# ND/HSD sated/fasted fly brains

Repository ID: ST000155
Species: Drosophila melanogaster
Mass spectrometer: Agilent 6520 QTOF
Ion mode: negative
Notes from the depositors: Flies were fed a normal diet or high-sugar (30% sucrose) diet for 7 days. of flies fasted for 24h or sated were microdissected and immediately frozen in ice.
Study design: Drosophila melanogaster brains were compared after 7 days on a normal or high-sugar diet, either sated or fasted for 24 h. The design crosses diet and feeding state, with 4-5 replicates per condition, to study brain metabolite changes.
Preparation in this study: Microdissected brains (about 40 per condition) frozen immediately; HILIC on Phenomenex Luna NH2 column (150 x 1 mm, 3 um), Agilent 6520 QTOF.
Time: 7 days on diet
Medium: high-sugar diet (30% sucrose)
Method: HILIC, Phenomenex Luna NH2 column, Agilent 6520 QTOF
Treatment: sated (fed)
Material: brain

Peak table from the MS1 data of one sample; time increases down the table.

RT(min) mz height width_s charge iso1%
11.26 234.921 9.5e2 22 - -
11.26 983.996 7.3e2 37 - -
11.26 214.920 7.0e2 20 - -
11.27 691.976 8.2e2 35 - -
11.27 254.901 6.7e2 13 - -
11.29 665.214 2.0e3 24 1 35
11.31 126.016 9.2e2 14 - -
11.31 176.927 8.8e2 30 - -
11.32 247.047 1.1e3 7 - -
11.32 115.075 8.0e2 31 - -
11.32 193.055 6.6e2 9 - -
11.34 156.953 1.3e3 13 - -
11.34 204.912 1.3e3 19 - -
11.34 177.040 8.7e2 18 - -
11.34 666.221 7.5e2 13 - -
11.39 122.967 1.7e3 16 - -
11.39 174.954 8.4e2 7 - -
11.39 285.098 8.1e2 13 - -
11.41 254.960 1.4e3 32 - -
11.41 198.964 1.2e3 23 - -
11.41 294.901 9.3e2 15 - -
11.41 228.930 7.2e2 9 - -
11.44 204.969 7.8e2 12 - -
11.46 352.860 1.1e3 11 - -
11.46 288.902 7.4e2 14 - -
11.46 258.985 7.1e2 18 - -
11.47 247.040 1.9e3 28 - -
11.47 246.897 1.4e3 11 - -
11.47 701.190 8.8e2 30 - -
11.47 328.985 8.1e2 22 - -
11.47 325.015 7.2e2 10 - -
11.47 248.894 6.4e2 12 - -
11.49 131.046 1.3e3 20 - -
11.49 222.935 8.8e2 30 - -
11.49 306.854 7.8e2 16 - -
11.51 155.064 1.3e3 17 - -
11.51 180.929 9.3e2 7 - -
11.52 212.020 1.6e3 42 - -
11.52 230.914 1.2e3 13 - -
11.52 227.198 9.1e2 17 - -
11.52 362.815 8.8e2 11 - -
11.52 286.967 8.0e2 9 - -
11.52 420.776 7.8e2 17 - -
11.52 176.923 7.1e2 11 - -
11.54 200.889 1.2e3 22 - -
11.56 304.857 1.1e3 17 - -
11.56 181.006 1.1e3 23 - -
11.56 364.812 8.9e2 8 - -
11.56 422.773 7.5e2 10 - -
11.57 246.979 1.6e3 21 - -
11.57 240.881 1.0e3 13 - -
11.57 480.729 9.3e2 9 - -
11.57 174.952 8.3e2 10 - -
11.57 538.692 7.6e2 6 - -
11.57 296.844 6.5e2 17 - -
11.59 198.892 1.8e3 19 - -
11.59 272.006 1.7e3 18 - -
11.59 238.886 1.2e3 16 - -
11.59 524.298 1.0e3 9 - -
11.61 372.771 9.3e2 7 - -
11.61 364.888 7.3e2 5 - -
11.62 274.003 6.5e2 5 - -
11.64 210.930 1.0e3 17 - -
11.64 260.845 1.0e3 22 - -
11.64 434.722 1.0e3 11 - -
11.64 374.763 9.8e2 22 - -
11.64 472.717 8.0e2 17 - -
11.64 318.802 6.7e2 26 - -
11.66 314.808 1.4e3 22 - -
11.66 432.723 1.1e3 22 - -
11.66 490.682 1.0e3 20 - -
11.66 280.897 9.2e2 15 - -
11.66 488.685 7.5e2 13 - -
11.66 331.958 6.9e2 14 - -
11.66 494.684 6.9e2 9 - -
11.67 248.838 1.3e3 9 - -
11.67 304.938 1.0e3 20 - -
11.67 721.464 8.3e2 5 2 80
11.67 422.767 6.5e2 6 - -
11.67 532.666 6.3e2 8 - -
11.69 223.021 1.6e3 15 - -
11.69 550.635 1.1e3 15 - -
11.69 430.727 9.7e2 16 - -
11.69 548.640 9.3e2 20 - -
11.69 424.710 8.8e2 20 - -
11.69 546.633 8.0e2 11 - -
11.69 488.677 7.8e2 12 - -
11.69 590.634 6.8e2 11 - -
11.69 474.715 6.6e2 17 - -
11.69 282.890 6.5e2 22 - -
11.71 492.679 1.1e3 19 - -
11.71 482.668 9.9e2 19 - -
11.71 552.635 7.8e2 13 - -
11.71 546.641 7.1e2 13 - -
11.72 316.806 2.0e3 20 - -
11.72 484.664 1.3e3 12 - -
11.72 606.594 8.0e2 17 - -
11.72 372.768 7.4e2 10 - -
11.74 608.595 8.0e2 17 - -
11.76 709.466 1.0e3 18 - -
11.77 221.996 7.7e2 16 - -
11.77 318.805 6.6e2 9 - -
11.79 542.624 9.5e2 17 - -
11.81 798.422 1.2e3 7 - -
11.81 1030.015 1.0e3 14 - -
11.81 249.038 8.7e2 11 - -
11.81 338.933 7.6e2 14 - -
11.81 691.975 6.9e2 16 - -
11.81 580.238 6.6e2 13 - -
11.82 709.966 1.2e3 20 - -
11.82 362.895 7.5e2 25 - -
11.84 791.459 6.6e2 12 - -
11.86 382.717 1.4e3 9 - -
11.86 181.009 8.7e2 18 - -
11.87 580.563 8.8e2 13 - -
11.89 1028.255 7.7e2 21 - -
11.89 970.294 7.0e2 20 - -
11.91 380.906 1.4e3 19 - -
11.91 280.975 7.5e2 30 - -
11.91 806.401 6.8e2 22 - -
11.91 711.978 6.5e2 33 - -
11.92 247.041 1.7e3 6 - -
11.92 331.920 1.7e3 24 - -
11.92 697.464 1.2e3 35 - -
11.92 808.397 1.1e3 20 - -
11.92 284.775 1.1e3 26 - -
11.92 649.523 6.7e2 15 - -
11.92 362.982 6.4e2 7 - -
11.94 678.504 2.0e3 19 - -
11.94 314.902 1.9e3 25 - -
11.94 624.542 9.7e2 18 - -
11.94 634.522 8.7e2 21 - -
11.94 275.934 7.0e2 20 - -
11.96 460.646 1.3e3 23 - -
11.96 680.502 1.3e3 22 - -
11.96 286.770 1.0e3 15 - -
11.96 580.557 9.5e2 22 - -
11.96 814.389 8.2e2 21 - -
11.96 261.056 7.0e2 42 - -
11.97 96.922 1.2e3 28 - -
11.97 458.649 1.1e3 24 - -
11.97 336.898 9.5e2 17 - -
11.97 802.415 8.0e2 19 1 44
11.97 740.456 7.2e2 18 - -
11.99 208.934 2.0e3 11 - -
11.99 518.605 1.6e3 20 - -
11.99 812.392 1.4e3 20 - -
11.99 508.625 9.2e2 20 - -
12.01 448.667 2.0e3 19 - -
12.01 800.412 1.1e3 20 - -
12.01 674.510 1.1e3 22 - -
12.01 198.960 9.5e2 20 - -
12.01 462.642 8.7e2 18 - -
12.01 972.294 7.3e2 22 - -
12.02 212.839 1.7e3 22 - -
12.02 738.461 1.1e3 22 - -
12.02 636.519 8.8e2 16 - -
12.02 578.223 7.9e2 12 - -
12.02 638.518 7.5e2 11 - -
12.02 390.709 7.2e2 19 - -
12.02 522.595 6.5e2 8 - -
12.06 576.563 2.1e3 20 - -
12.06 498.637 2.0e3 21 - -
12.06 556.597 1.7e3 24 - -
12.06 382.720 1.7e3 14 - -
12.06 566.583 1.6e3 19 - -
12.06 810.395 1.6e3 21 - -
12.06 516.609 1.2e3 21 - -
12.06 574.567 1.2e3 25 - -
12.06 734.465 1.2e3 20 - -
12.06 682.501 8.6e2 20 - -
12.06 274.792 7.8e2 20 - -
12.06 376.101 7.2e2 15 - -
12.07 276.931 2.1e3 21 - -
12.07 622.544 2.1e3 18 - -
12.07 154.880 2.1e3 21 - -
12.07 616.552 2.0e3 20 - -
12.07 260.918 1.8e3 17 - -
12.07 676.507 1.7e3 20 - -
12.07 247.038 1.7e3 11 - -
12.07 736.463 1.4e3 21 1 37
12.07 520.602 1.3e3 25 - -
12.07 132.919 7.8e2 35 - -
12.07 434.893 7.6e2 16 - -
12.07 791.463 7.3e2 7 - -
12.07 379.908 7.3e2 16 - -
12.07 912.336 7.0e2 18 - -
12.07 983.996 7.0e2 24 - -
12.09 518.252 2.1e3 12 1 28
12.09 329.923 1.7e3 20 - -
12.09 578.561 1.7e3 22 - -
12.09 697.966 1.1e3 34 2 77
12.09 880.026 8.5e2 9 - -
12.09 852.385 8.5e2 14 - -
12.09 789.471 8.5e2 11 - -
12.11 248.837 1.8e3 6 - -
12.11 426.706 1.1e3 8 - -
12.11 252.831 1.1e3 6 - -
12.11 227.202 7.7e2 34 - -
12.12 432.725 1.7e3 6 - -
12.12 548.639 1.6e3 5 - -
12.12 472.718 1.6e3 6 - -
12.12 492.680 1.5e3 6 - -
12.12 490.681 1.5e3 6 - -
12.12 374.765 1.4e3 7 - -
12.12 484.669 1.4e3 5 - -
12.12 606.599 1.2e3 6 - -
12.12 372.770 1.2e3 6 - -
12.12 434.722 1.1e3 5 - -
12.12 308.790 9.1e2 7 - -
12.12 272.878 8.0e2 7 - -
12.14 200.889 1.5e3 15 - -
12.14 414.761 1.3e3 5 - -
12.14 296.928 1.2e3 10 - -
12.14 260.843 1.2e3 6 - -
12.14 338.853 9.6e2 5 - -
12.14 340.849 8.7e2 7 - -
12.14 340.933 8.1e2 8 - -
12.14 654.602 7.2e2 4 - -
12.16 304.856 1.9e3 30 - -
12.16 364.891 1.6e3 8 - -
12.16 420.776 1.4e3 10 - -
12.16 480.731 1.4e3 6 - -
12.16 298.842 1.3e3 6 - -
12.16 282.891 1.3e3 11 - -
12.16 296.843 1.3e3 6 - -
12.16 256.930 1.1e3 7 - -
12.16 364.973 9.8e2 13 - -
12.16 260.848 9.3e2 9 - -
12.16 478.736 9.3e2 7 - -
12.16 230.917 8.4e2 7 - -
12.16 136.935 7.2e2 5 - -
12.16 724.988 7.0e2 25 - -
12.16 89.024 6.9e2 11 - -
12.16 148.982 6.6e2 7 - -
12.16 398.810 6.5e2 4 - -
12.17 146.982 1.9e3 10 - -
12.17 280.896 1.9e3 23 - -
12.17 171.027 1.7e3 10 - -
12.17 364.811 1.6e3 5 - -
12.17 362.816 1.5e3 16 - -
12.17 338.930 1.4e3 30 - -
12.17 306.851 1.3e3 5 - -
12.17 444.897 1.1e3 13 - -
12.17 180.927 1.1e3 4 - -
12.17 420.854 1.1e3 5 - -
12.17 444.815 7.9e2 4 - -
12.17 176.925 7.7e2 5 - -
12.17 404.965 7.5e2 5 - -
12.19 362.897 1.9e3 24 - -
12.19 526.900 9.7e2 23 - -
12.19 526.739 9.1e2 6 - -
12.19 378.930 9.0e2 11 - -
12.19 470.942 8.6e2 13 - -
12.19 240.885 8.5e2 11 - -
12.21 402.975 1.6e3 21 - -
12.21 388.938 1.4e3 31 - -
12.21 551.025 1.0e3 22 - -
12.21 194.936 9.9e2 8 - -
12.21 470.775 8.5e2 11 - -
12.21 420.933 7.6e2 11 - -
12.21 428.931 7.5e2 5 - -
12.24 306.936 1.9e3 27 - -
12.24 224.932 1.2e3 38 - -
12.24 509.011 1.1e3 8 - -
12.27 404.809 7.6e2 9 - -
12.27 691.975 7.6e2 26 - -
12.27 558.781 6.5e2 12 - -
12.31 450.899 1.1e3 15 - -
12.31 508.777 1.0e3 13 - -
12.31 556.780 8.6e2 13 - -
12.31 346.848 8.4e2 11 - -
12.31 346.931 7.7e2 14 - -
12.31 257.044 7.2e2 10 - -
12.32 484.974 9.8e2 15 - -
12.32 402.897 9.2e2 9 - -
12.32 329.984 9.2e2 14 - -
12.32 336.893 7.4e2 6 - -
12.32 462.776 6.6e2 9 - -
12.32 534.808 6.4e2 15 - -
12.34 426.938 2.0e3 12 - -
12.34 444.978 1.4e3 27 - -
12.34 340.988 1.4e3 55 - -
12.34 386.853 9.7e2 24 - -
12.34 256.922 8.4e2 19 - -
12.34 526.981 7.1e2 14 - -
12.34 378.937 6.9e2 5 - -
12.34 288.897 6.6e2 10 - -
12.36 508.941 1.6e3 15 - -
12.36 127.001 1.4e3 30 - -
12.36 358.940 1.3e3 9 - -
12.36 410.821 1.3e3 31 - -
12.36 470.937 8.3e2 14 - -
12.36 404.885 8.3e2 22 - -
12.36 214.920 7.2e2 7 - -
12.36 580.785 6.5e2 7 - -
12.37 248.972 1.9e3 154 - -
12.37 258.985 1.6e3 21 - -
12.37 143.021 1.5e3 38 - -
12.37 238.962 1.3e3 11 - -
12.37 474.939 1.3e3 37 - -
12.37 320.893 1.2e3 7 - -
12.37 428.933 8.9e2 7 - -
12.37 388.026 8.0e2 35 - -
12.37 492.816 7.3e2 20 - -
12.37 428.846 6.5e2 16 - -
12.39 574.988 1.4e3 20 - -
12.39 458.829 1.0e3 36 - -
12.39 240.881 8.1e2 10 - -
12.39 282.893 8.0e2 9 - -
12.39 466.948 7.8e2 15 - -
12.39 516.855 7.2e2 17 - -
12.42 180.932 1.3e3 15 - -
12.42 422.989 9.5e2 43 - -
12.42 264.926 9.3e2 33 - -
12.42 364.890 8.1e2 22 - -
12.42 444.814 7.5e2 14 - -
12.42 564.796 7.3e2 9 - -
12.44 328.900 1.9e3 25 - -
12.44 516.949 1.4e3 35 - -
12.44 248.896 1.2e3 23 - -
12.44 344.851 1.1e3 21 - -
12.46 400.868 8.9e2 11 - -
12.46 346.018 8.5e2 27 - -
12.47 410.900 1.7e3 40 - -
12.47 354.859 1.6e3 39 - -
12.47 368.893 1.2e3 13 - -
12.47 492.901 1.2e3 18 - -
12.47 411.985 9.6e2 13 - -
12.47 296.928 8.2e2 5 - -
12.47 258.922 8.1e2 30 - -
12.49 156.956 1.1e3 14 - -
12.49 723.979 7.5e2 20 - -
12.49 598.953 6.6e2 6 - -
12.51 306.853 1.2e3 25 - -
12.51 550.948 9.8e2 10 - -
12.52 240.887 6.5e2 16 - -
12.54 344.941 2.0e3 11 - -
12.54 440.939 1.1e3 5 - -
12.54 411.990 9.0e2 34 - -
12.54 509.015 8.8e2 18 - -
12.54 404.813 7.0e2 6 - -
12.54 564.809 7.0e2 13 - -
12.54 504.989 6.9e2 28 - -
12.54 518.788 6.6e2 6 - -
12.54 466.794 6.3e2 20 - -
12.56 458.904 1.0e3 29 - -
12.56 288.893 8.9e2 12 - -
12.56 306.023 8.7e2 23 - -
12.57 180.043 8.4e2 10 - -
12.59 258.984 1.9e3 7 - -
12.59 512.833 8.1e2 21 - -
12.59 60.018 7.9e2 24 - -
12.59 412.825 7.5e2 7 - -
12.59 493.990 7.2e2 12 - -
12.61 310.931 1.8e3 21 - -
12.61 358.942 1.5e3 12 - -
12.61 450.824 9.5e2 11 - -
12.61 346.930 6.6e2 16 - -
12.62 258.985 2.1e3 38 - -
12.62 99.008 1.2e3 16 - -
12.62 402.985 1.1e3 5 - -
12.62 516.790 9.0e2 28 - -
12.62 143.107 8.9e2 42 - -
12.62 492.812 6.5e2 22 - -
12.64 328.896 1.5e3 36 - -
12.64 183.005 1.2e3 60 - -
12.64 329.986 1.1e3 28 - -
12.66 262.939 1.7e3 19 - -
12.66 176.044 1.5e3 71 - -
12.66 227.201 8.4e2 45 - -
12.66 612.795 7.8e2 23 - -
12.66 338.926 7.0e2 8 - -
12.66 408.829 6.8e2 27 - -
12.67 392.935 1.5e3 49 - -
12.67 392.855 1.4e3 43 - -
12.67 336.903 1.1e3 8 - -
12.67 466.953 8.7e2 19 - -
12.67 506.827 7.6e2 18 - -
12.67 594.793 7.3e2 22 - -
12.67 150.016 7.3e2 17 - -
12.67 394.851 6.9e2 19 - -
12.67 444.827 6.4e2 11 - -
12.69 310.927 2.0e3 17 - -
12.71 408.911 6.6e2 33 - -
12.74 302.948 1.3e3 52 - -
12.74 384.952 8.9e2 28 - -
12.74 546.825 8.8e2 26 - -
12.74 238.897 8.4e2 20 - -
12.74 540.820 8.3e2 9 - -
12.74 534.816 7.7e2 26 - -
12.74 380.926 6.6e2 30 - -
12.74 522.807 6.5e2 30 - -
12.76 358.943 1.6e3 19 - -
12.76 177.984 1.5e3 41 - -
12.76 336.909 9.7e2 8 - -
12.76 178.982 8.9e2 35 - -
12.76 824.724 7.6e2 26 - -
12.77 534.808 1.0e3 13 - -
12.77 247.983 1.0e3 18 - -
